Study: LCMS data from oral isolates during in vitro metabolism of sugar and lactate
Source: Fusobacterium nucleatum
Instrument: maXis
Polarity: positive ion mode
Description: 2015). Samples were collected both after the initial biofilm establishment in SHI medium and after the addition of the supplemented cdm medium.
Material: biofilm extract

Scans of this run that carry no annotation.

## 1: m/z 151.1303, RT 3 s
strong (>30%): 151.130 135.104
medium (5-30%): 137.110 136.111 134.979 134.099 132.000 120.081 119.083 118.916 116.930 110.005 107.071 93.071 92.064
weak (<5%): 138.090 137.143 104.049

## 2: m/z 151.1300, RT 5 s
strong (>30%): 151.130 135.104 134.096
medium (5-30%): 136.106 132.003 122.093 120.081
weak (<5%): 148.112 136.865 132.081 128.991 121.087 119.074 110.975 108.903 108.076 106.990 106.064 105.058 104.010 103.054 100.958

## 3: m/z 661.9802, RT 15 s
strong (>30%): 659.983
medium (5-30%): 661.984 659.871 592.853 582.850 476.848 457.854 456.850 446.891 426.834 424.896 390.969 324.888 297.857 270.862 242.923 200.954 122.925 106.947
weak (<5%): 392.833 264.959 150.971

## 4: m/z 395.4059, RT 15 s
strong (>30%): 258.898 242.945 196.874 186.909 140.140 122.923 112.894
medium (5-30%): 346.850 334.774 320.812 304.824 292.785 288.781 283.284 244.871 236.866 234.830 232.895 225.047 204.914 202.883 137.980

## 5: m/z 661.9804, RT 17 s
strong (>30%): 659.985 196.877 180.904
medium (5-30%): 642.528 590.604 588.627 568.601 564.617 550.620 526.153 490.667 437.130 422.749 418.768 396.775 365.108 338.817 334.774 302.830 212.851 114.892 112.897

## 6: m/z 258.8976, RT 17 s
strong (>30%): 222.887 164.929
medium (5-30%): 257.136 224.880 203.172 199.988 197.127 169.130 164.963 164.027 160.924 158.920 142.947 140.900 139.049 138.908 136.928 133.101 124.939 112.889 104.105 101.060

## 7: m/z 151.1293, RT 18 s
strong (>30%): 135.104
medium (5-30%): 151.131 136.104 134.095 120.079
weak (<5%): 148.109 148.027 135.903 135.833 135.027 134.956 134.122 134.053 122.103 121.085 119.035 118.916 109.086 108.080 106.074 104.048 93.054

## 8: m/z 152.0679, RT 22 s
strong (>30%): 150.127 135.103
medium (5-30%): 136.930 136.106 135.034 134.097 134.058 133.029 120.080 109.084
weak (<5%): 148.121 136.031 134.038 126.974 123.006 121.086 112.011 110.036 104.055 102.054 93.067 91.058

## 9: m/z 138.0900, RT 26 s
strong (>30%): 121.065 103.054
medium (5-30%): 136.109 122.067 121.087 119.051 107.987 105.070 104.059 102.949 98.986 94.037 91.053
weak (<5%): 138.088 122.949 122.870 121.026 120.077 118.920 97.004 94.072 93.067

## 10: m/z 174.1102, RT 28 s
strong (>30%): 154.939 151.018 150.015 145.121 139.018 136.929 130.071 130.019 125.954 118.921
medium (5-30%): 155.083 149.111 148.978 143.997 141.112 138.020 132.963 128.955 122.947 113.940 109.988 97.992

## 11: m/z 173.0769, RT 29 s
strong (>30%): 173.077
medium (5-30%): 166.097 160.011 158.081 154.943 154.076 153.077 153.010 150.014 136.931 134.946 132.960 132.067 132.005 130.967 128.953 120.918 118.921 116.990 100.990

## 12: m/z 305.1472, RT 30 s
strong (>30%): 305.149 121.065
medium (5-30%): 303.229 273.788 265.031 263.006 255.088 249.147 236.927 235.077 231.975 212.241 211.135 199.012 176.103 169.045 155.083 152.063 136.930 108.043 98.986 93.075
